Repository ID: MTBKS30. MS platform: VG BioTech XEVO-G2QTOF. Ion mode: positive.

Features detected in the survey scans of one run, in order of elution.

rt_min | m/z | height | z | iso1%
12.81 | 132.530 | 3.4e2 | - | -
12.81 | 113.517 | 2.9e2 | - | -
12.81 | 100.509 | 2.6e2 | - | -
12.81 | 252.459 | 2.2e2 | - | -
12.85 | 154.963 | 4.2e2 | - | -
12.85 | 158.002 | 3.1e2 | - | -
12.86 | 108.022 | 2.3e2 | - | -
12.86 | 150.989 | 1.6e2 | - | -
12.86 | 166.952 | 1.5e2 | - | -
12.87 | 330.898 | 1.4e2 | - | -
12.87 | 151.978 | 1.3e2 | - | -
12.87 | 149.988 | 4.3e2 | - | -
12.87 | 137.986 | 1.6e2 | - | -
12.88 | 128.945 | 1.7e2 | - | -
12.89 | 109.024 | 1.7e2 | - | -
12.89 | 190.955 | 1.4e2 | - | -
12.89 | 111.984 | 1.2e2 | - | -
12.89 | 199.989 | 1.2e2 | - | -
12.89 | 176.953 | 4.5e2 | - | -
12.89 | 90.508 | 3.8e2 | - | -
12.89 | 241.877 | 1.6e2 | - | -
12.89 | 130.008 | 1.6e2 | - | -
12.90 | 169.979 | 3.3e2 | - | -
12.90 | 125.960 | 2.1e2 | - | -
12.90 | 163.036 | 1.9e2 | - | -
12.91 | 125.964 | 2.8e2 | - | -
12.91 | 243.883 | 1.9e2 | - | -
12.91 | 224.987 | 1.8e2 | - | -
12.91 | 140.952 | 2.4e2 | - | -
12.91 | 356.839 | 3.1e2 | - | -
12.91 | 283.912 | 2.3e2 | - | -
12.91 | 249.915 | 2.1e2 | - | -
12.91 | 137.962 | 2.1e2 | - | -
12.92 | 188.959 | 1.8e2 | - | -
12.92 | 280.914 | 1.8e2 | - | -
12.92 | 253.905 | 3.0e2 | - | -
12.92 | 341.807 | 2.3e2 | - | -
12.92 | 190.956 | 2.0e2 | - | -
12.92 | 147.929 | 1.9e2 | - | -
12.92 | 160.985 | 1.9e2 | - | -
12.92 | 161.979 | 1.9e2 | - | -
12.92 | 213.892 | 1.6e2 | - | -
12.92 | 124.954 | 1.4e2 | - | -
12.92 | 355.837 | 1.4e2 | - | -
12.93 | 199.982 | 2.5e2 | - | -
12.93 | 125.965 | 1.6e2 | - | -
12.93 | 156.995 | 1.2e2 | - | -
12.94 | 144.982 | 3.6e2 | - | -
12.94 | 141.982 | 2.1e2 | - | -
12.94 | 126.975 | 2.3e2 | - | -
12.94 | 258.906 | 2.2e2 | - | -
12.94 | 255.913 | 1.7e2 | - | -
12.94 | 274.854 | 1.6e2 | - | -
12.94 | 139.467 | 1.5e2 | - | -
12.95 | 242.884 | 3.3e2 | - | -
12.95 | 239.887 | 2.3e2 | - | -
12.95 | 213.886 | 1.5e2 | - | -
12.95 | 166.986 | 1.5e2 | - | -
12.96 | 223.984 | 3.7e2 | - | -
12.96 | 109.021 | 2.6e2 | - | -
12.96 | 146.978 | 1.8e2 | - | -
12.96 | 141.978 | 1.4e2 | - | -
12.96 | 158.002 | 2.7e2 | - | -
12.96 | 90.004 | 1.7e2 | - | -
12.96 | 149.931 | 1.5e2 | - | -
12.99 | 183.983 | 2.5e2 | - | -
12.99 | 91.503 | 2.2e2 | - | -
12.99 | 167.983 | 1.5e2 | - | -
13.00 | 111.985 | 2.0e2 | - | -
13.00 | 158.006 | 1.7e2 | - | -
13.00 | 153.009 | 1.5e2 | - | -
13.02 | 110.520 | 4.4e2 | - | -
13.03 | 159.965 | 4.5e2 | - | -
13.03 | 154.969 | 4.1e2 | - | -
13.03 | 98.512 | 3.6e2 | - | -
13.03 | 127.967 | 1.3e2 | - | -
13.03 | 155.997 | 1.3e2 | - | -
13.03 | 170.981 | 1.2e2 | - | -
13.04 | 111.522 | 3.1e2 | - | -
13.04 | 180.987 | 2.0e2 | - | -
13.04 | 147.974 | 1.8e2 | - | -
13.05 | 137.964 | 1.7e2 | - | -
13.05 | 303.878 | 1.2e2 | - | -
13.06 | 139.961 | 2.1e2 | - | -
13.06 | 145.955 | 1.4e2 | - | -
13.06 | 147.933 | 1.2e2 | - | -
13.07 | 126.967 | 3.3e2 | - | -
13.07 | 156.970 | 2.4e2 | - | -
13.07 | 258.887 | 2.4e2 | - | -
13.07 | 282.913 | 2.4e2 | - | -
13.07 | 223.992 | 2.2e2 | - | -
13.09 | 114.971 | 1.6e2 | - | -
13.09 | 111.518 | 1.5e2 | - | -
13.09 | 138.480 | 1.2e2 | - | -
13.10 | 202.950 | 4.5e2 | - | -
13.10 | 111.982 | 1.9e2 | - | -
13.10 | 178.991 | 1.9e2 | - | -
13.10 | 90.009 | 1.8e2 | - | -
13.10 | 165.987 | 1.6e2 | - | -
13.10 | 195.999 | 1.4e2 | - | -
13.10 | 155.993 | 1.2e2 | - | -
13.13 | 154.965 | 3.3e2 | - | -
13.13 | 97.969 | 2.5e2 | - | -
13.13 | 142.962 | 2.3e2 | - | -
13.13 | 170.976 | 1.2e2 | - | -
13.14 | 128.969 | 2.1e2 | - | -
13.15 | 149.990 | 1.3e2 | - | -
13.16 | 131.965 | 1.5e2 | - | -
13.17 | 172.994 | 1.7e2 | - | -
13.17 | 112.956 | 1.7e2 | - | -
13.17 | 139.984 | 1.5e2 | - | -
13.17 | 140.958 | 1.5e2 | - | -
13.18 | 128.974 | 1.6e2 | - | -
13.18 | 143.961 | 1.6e2 | - | -
13.19 | 96.961 | 3.9e2 | - | -
13.19 | 156.967 | 3.1e2 | - | -
13.19 | 195.997 | 2.7e2 | - | -
13.20 | 210.928 | 1.5e2 | - | -
13.20 | 241.878 | 2.1e2 | - | -
13.20 | 147.969 | 1.8e2 | - | -
13.20 | 172.984 | 1.2e2 | - | -
13.21 | 182.959 | 2.9e2 | - | -
13.21 | 193.931 | 1.7e2 | - | -
13.22 | 199.984 | 3.3e2 | - | -
13.22 | 186.980 | 3.0e2 | - | -
13.22 | 180.989 | 1.6e2 | - | -
13.22 | 159.955 | 1.3e2 | - | -
13.23 | 202.952 | 4.6e2 | - | -
13.23 | 156.964 | 3.6e2 | - | -
13.23 | 276.898 | 1.2e2 | - | -
13.26 | 169.978 | 4.5e2 | - | -
13.27 | 149.932 | 1.9e2 | - | -
13.27 | 163.938 | 1.4e2 | - | -
13.28 | 154.961 | 2.1e2 | - | -
13.28 | 184.993 | 2.0e2 | - | -
13.28 | 140.996 | 1.5e2 | - | -
13.29 | 234.951 | 1.7e2 | - | -
13.29 | 117.930 | 1.6e2 | - | -
13.30 | 159.965 | 4.8e2 | - | -
13.30 | 303.892 | 1.4e2 | - | -
13.31 | 258.885 | 3.1e2 | - | -
13.31 | 142.954 | 1.3e2 | - | -
13.33 | 195.997 | 1.5e2 | - | -
13.34 | 140.992 | 1.7e2 | - | -
13.34 | 169.963 | 1.4e2 | - | -
13.34 | 131.963 | 1.3e2 | - | -
13.35 | 142.962 | 3.7e2 | - | -
13.35 | 128.970 | 2.8e2 | - | -
13.36 | 97.968 | 3.6e2 | - | -
13.36 | 159.963 | 3.3e2 | - | -
13.36 | 131.968 | 1.5e2 | - | -
13.36 | 147.930 | 1.3e2 | - | -
13.37 | 156.967 | 4.7e2 | - | -
13.37 | 199.985 | 2.1e2 | - | -
13.40 | 139.968 | 2.9e2 | - | -
13.42 | 148.976 | 1.3e2 | - | -
13.43 | 140.997 | 1.3e2 | - | -
13.43 | 117.936 | 2.9e2 | - | -
13.43 | 186.979 | 2.9e2 | - | -
13.43 | 184.990 | 2.8e2 | - | -
13.43 | 154.964 | 2.1e2 | - | -
13.44 | 275.890 | 1.2e2 | - | -
13.45 | 163.940 | 3.0e2 | - | -
13.45 | 140.959 | 1.4e2 | - | -
13.47 | 195.993 | 1.2e2 | - | -
13.48 | 187.963 | 1.7e2 | - | -
13.48 | 149.930 | 1.4e2 | - | -
13.48 | 172.954 | 1.3e2 | - | -
13.49 | 182.960 | 2.2e2 | - | -
13.50 | 161.970 | 1.9e2 | - | -
13.54 | 258.889 | 1.9e2 | - | -
13.54 | 131.963 | 1.4e2 | - | -
13.54 | 98.509 | 1.3e2 | - | -
13.55 | 275.889 | 1.4e2 | - | -
13.55 | 172.982 | 1.3e2 | - | -
13.55 | 128.972 | 1.2e2 | - | -
13.56 | 169.972 | 1.3e2 | - | -
13.56 | 139.983 | 1.3e2 | - | -
13.56 | 145.930 | 3.0e2 | - | -
13.56 | 128.968 | 1.6e2 | - | -
13.56 | 89.940 | 1.2e2 | - | -
13.57 | 186.981 | 1.9e2 | - | -
13.57 | 193.933 | 1.3e2 | - | -
13.57 | 100.931 | 1.3e2 | - | -
13.58 | 171.989 | 1.6e2 | - | -
13.58 | 258.884 | 1.5e2 | - | -
13.59 | 146.938 | 2.1e2 | - | -
13.59 | 202.951 | 2.0e2 | - | -
13.59 | 154.992 | 1.6e2 | - | -
13.59 | 131.927 | 1.2e2 | - | -
13.60 | 164.945 | 1.9e2 | - | -
13.60 | 136.954 | 2.0e2 | - | -
13.61 | 131.932 | 1.5e2 | - | -
13.62 | 96.961 | 2.4e2 | - | -
13.62 | 110.017 | 1.4e2 | - | -
13.63 | 156.962 | 1.4e2 | - | -
13.63 | 161.970 | 1.3e2 | - | -
13.63 | 139.966 | 3.1e2 | - | -
13.63 | 172.956 | 1.4e2 | - | -
13.63 | 158.005 | 1.2e2 | - | -
13.64 | 107.949 | 2.5e2 | - | -
13.64 | 187.958 | 1.6e2 | - | -
13.65 | 172.977 | 1.2e2 | - | -
13.65 | 136.952 | 3.1e2 | - | -
13.65 | 145.927 | 2.4e2 | - | -
13.66 | 143.955 | 3.6e2 | - | -
13.66 | 160.965 | 1.2e2 | - | -
13.69 | 182.961 | 1.8e2 | - | -
13.69 | 114.968 | 1.2e2 | - | -
13.70 | 164.947 | 2.2e2 | - | -
13.70 | 145.952 | 2.2e2 | - | -
13.71 | 149.930 | 1.3e2 | - | -
13.72 | 182.966 | 2.5e2 | - | -
13.72 | 172.960 | 1.2e2 | - | -
13.72 | 218.866 | 1.5e2 | - | -
13.73 | 142.960 | 4.7e2 | - | -
13.73 | 171.992 | 1.5e2 | - | -
13.73 | 89.939 | 1.2e2 | - | -
13.74 | 145.928 | 2.6e2 | - | -
13.74 | 161.963 | 1.5e2 | - | -
13.74 | 139.965 | 3.8e2 | - | -
13.75 | 97.968 | 4.2e2 | - | -
13.75 | 114.970 | 1.4e2 | - | -
13.76 | 136.955 | 2.8e2 | - | -
13.76 | 184.985 | 2.0e2 | - | -
13.76 | 156.963 | 1.6e2 | - | -
13.76 | 131.929 | 1.4e2 | - | -
13.76 | 187.963 | 2.8e2 | - | -
13.76 | 258.883 | 2.5e2 | - | -
13.76 | 161.969 | 1.8e2 | - | -
13.76 | 131.969 | 1.2e2 | - | -
13.78 | 96.961 | 2.4e2 | - | -
13.78 | 164.946 | 1.8e2 | - | -
13.78 | 154.965 | 1.6e2 | - | -
13.79 | 107.950 | 2.8e2 | - | -
13.79 | 146.930 | 1.4e2 | - | -
13.79 | 139.989 | 1.2e2 | - | -
13.79 | 154.969 | 1.2e2 | - | -
13.80 | 182.957 | 1.3e2 | - | -
13.80 | 100.934 | 1.2e2 | - | -
13.80 | 182.963 | 3.4e2 | - | -
13.84 | 145.931 | 2.2e2 | - | -
13.84 | 136.954 | 2.8e2 | - | -
13.85 | 117.932 | 2.9e2 | - | -
13.86 | 154.989 | 1.5e2 | - | -
13.86 | 147.934 | 1.3e2 | - | -
13.86 | 137.961 | 1.3e2 | - | -
13.86 | 128.972 | 1.4e2 | - | -
13.87 | 146.940 | 3.2e2 | - | -
13.87 | 145.954 | 1.9e2 | - | -
13.87 | 287.896 | 1.3e2 | - | -
13.89 | 184.984 | 2.6e2 | - | -
13.89 | 131.928 | 2.1e2 | - | -
13.89 | 156.964 | 1.7e2 | - | -
13.90 | 145.925 | 2.3e2 | - | -
13.91 | 187.961 | 1.5e2 | - | -
13.93 | 131.930 | 2.0e2 | - | -
13.93 | 161.970 | 1.5e2 | 1 | 15
13.94 | 163.936 | 2.5e2 | - | -
13.94 | 182.960 | 1.7e2 | - | -
13.94 | 186.986 | 1.2e2 | - | -
13.94 | 156.969 | 1.3e2 | - | -
13.95 | 131.927 | 1.6e2 | - | -
13.95 | 100.930 | 1.4e2 | - | -
13.96 | 154.964 | 1.4e2 | - | -
13.96 | 258.885 | 1.4e2 | - | -
13.96 | 116.947 | 1.1e2 | - | -
13.99 | 136.952 | 3.6e2 | - | -
13.99 | 145.932 | 2.6e2 | - | -
14.00 | 163.943 | 4.0e2 | - | -
14.00 | 117.933 | 2.8e2 | - | -
14.00 | 183.986 | 1.4e2 | - | -
14.00 | 146.937 | 4.5e2 | - | -
14.00 | 100.931 | 1.6e2 | - | -
14.01 | 172.976 | 1.3e2 | - | -
14.02 | 187.964 | 1.4e2 | - | -
14.02 | 117.937 | 3.0e2 | - | -
14.03 | 107.954 | 2.2e2 | - | -
14.03 | 184.982 | 2.2e2 | - | -
14.03 | 149.929 | 1.5e2 | - | -
14.04 | 145.922 | 1.5e2 | - | -
14.04 | 142.954 | 1.3e2 | - | -
14.05 | 97.966 | 2.8e2 | - | -
14.05 | 117.931 | 1.8e2 | - | -
14.06 | 146.938 | 4.1e2 | - | -
14.06 | 142.961 | 3.5e2 | - | -
14.06 | 153.126 | 1.4e2 | - | -
14.07 | 164.948 | 3.3e2 | - | -
14.07 | 263.867 | 1.3e2 | - | -
14.07 | 100.930 | 1.8e2 | - | -
14.08 | 145.933 | 2.7e2 | - | -
14.09 | 96.963 | 2.1e2 | - | -
14.09 | 145.956 | 1.4e2 | - | -
14.09 | 241.886 | 1.2e2 | - | -
14.09 | 184.987 | 2.2e2 | - | -
14.10 | 258.883 | 1.7e2 | - | -
14.11 | 161.969 | 1.8e2 | - | -
14.11 | 154.967 | 1.2e2 | - | -
14.11 | 143.961 | 3.7e2 | - | -
14.11 | 116.945 | 1.4e2 | - | -
14.14 | 128.954 | 4.1e2 | 1 | 18
14.14 | 136.951 | 1.9e2 | - | -
14.15 | 182.981 | 3.8e2 | - | -
14.15 | 97.969 | 3.3e2 | - | -
14.15 | 258.888 | 1.6e2 | - | -
14.15 | 187.961 | 1.6e2 | - | -
14.15 | 145.953 | 1.5e2 | - | -
14.16 | 136.955 | 2.7e2 | - | -
14.16 | 131.930 | 1.2e2 | - | -
14.16 | 112.954 | 1.2e2 | - | -
14.16 | 145.957 | 1.5e2 | 1 | 16
14.17 | 96.960 | 2.1e2 | - | -
14.18 | 182.962 | 2.2e2 | - | -
14.19 | 154.990 | 1.4e2 | - | -
14.20 | 117.938 | 2.5e2 | - | -
14.20 | 139.960 | 1.9e2 | - | -
14.20 | 186.982 | 1.6e2 | - | -
14.20 | 147.934 | 1.2e2 | - | -
14.20 | 156.969 | 1.5e2 | - | -
14.20 | 161.969 | 1.5e2 | - | -
14.20 | 131.970 | 1.3e2 | - | -
14.20 | 263.867 | 1.2e2 | - | -
14.21 | 184.988 | 2.3e2 | - | -
14.21 | 258.885 | 1.6e2 | - | -
14.21 | 171.992 | 1.6e2 | - | -
14.22 | 142.959 | 2.9e2 | - | -
14.22 | 136.947 | 1.6e2 | - | -
14.23 | 164.944 | 1.6e2 | - | -
14.23 | 153.959 | 1.1e2 | - | -
14.23 | 156.967 | 1.9e2 | - | -
14.23 | 146.937 | 1.7e2 | - | -
14.24 | 147.929 | 1.2e2 | - | -
14.25 | 89.939 | 1.4e2 | - | -
14.25 | 96.956 | 1.3e2 | - | -
14.25 | 145.929 | 3.5e2 | - | -
14.25 | 107.950 | 3.4e2 | - | -
14.25 | 164.951 | 1.3e2 | - | -
14.26 | 140.995 | 1.4e2 | - | -
14.26 | 146.939 | 2.9e2 | - | -
14.26 | 187.962 | 1.6e2 | - | -
14.27 | 117.931 | 2.7e2 | - | -
14.30 | 171.992 | 2.2e2 | - | -
14.31 | 142.962 | 3.2e2 | - | -
14.31 | 154.959 | 1.2e2 | - | -
14.32 | 136.952 | 2.0e2 | - | -
14.32 | 145.929 | 3.5e2 | - | -
14.32 | 156.963 | 1.8e2 | - | -
14.33 | 154.986 | 1.2e2 | - | -
14.34 | 117.931 | 2.3e2 | - | -
14.34 | 139.967 | 2.2e2 | - | -
14.34 | 154.966 | 1.3e2 | - | -
14.34 | 140.993 | 1.5e2 | - | -
14.35 | 182.959 | 1.8e2 | - | -
14.35 | 187.956 | 1.2e2 | - | -
14.35 | 258.882 | 1.7e2 | - | -
14.36 | 117.934 | 3.8e2 | - | -
14.36 | 186.981 | 1.4e2 | - | -
14.37 | 159.973 | 2.5e2 | - | -
14.37 | 184.958 | 1.6e2 | - | -
14.37 | 130.006 | 1.2e2 | - | -
14.38 | 161.971 | 1.5e2 | - | -
14.39 | 164.946 | 1.5e2 | - | -
14.39 | 172.980 | 1.3e2 | - | -
14.39 | 158.007 | 1.2e2 | - | -
14.40 | 142.955 | 1.3e2 | - | -
14.40 | 143.959 | 3.3e2 | - | -
14.41 | 142.959 | 2.5e2 | - | -
14.41 | 182.964 | 1.3e2 | - | -
14.41 | 131.972 | 1.2e2 | - | -
14.45 | 107.953 | 1.7e2 | - | -
14.45 | 128.969 | 1.2e2 | - | -
14.46 | 96.960 | 2.5e2 | - | -
14.46 | 156.966 | 2.2e2 | - | -
14.47 | 145.926 | 3.3e2 | - | -
14.47 | 143.953 | 2.0e2 | - | -
14.47 | 117.938 | 1.9e2 | - | -
14.47 | 147.930 | 1.4e2 | - | -
14.49 | 118.941 | 4.3e2 | - | -
14.49 | 146.933 | 1.4e2 | - | -
14.49 | 128.972 | 1.3e2 | - | -
14.51 | 107.948 | 2.6e2 | - | -
14.51 | 182.958 | 1.8e2 | - | -
14.51 | 258.882 | 1.6e2 | - | -
14.51 | 140.996 | 1.5e2 | - | -
14.51 | 156.973 | 1.3e2 | - | -
14.51 | 143.969 | 1.5e2 | - | -
14.52 | 164.947 | 1.6e2 | - | -
14.53 | 142.961 | 3.4e2 | - | -
14.53 | 136.952 | 1.7e2 | - | -
14.53 | 145.954 | 1.4e2 | - | -
14.54 | 96.959 | 2.2e2 | - | -
14.54 | 161.969 | 1.5e2 | - | -
14.55 | 182.990 | 2.3e2 | - | -
14.55 | 97.969 | 2.1e2 | - | -
14.55 | 154.967 | 1.2e2 | - | -
14.56 | 143.958 | 3.8e2 | - | -
14.57 | 139.966 | 2.3e2 | - | -
14.60 | 107.955 | 1.3e2 | - | -
14.61 | 107.951 | 3.1e2 | - | -
14.61 | 117.931 | 3.0e2 | - | -
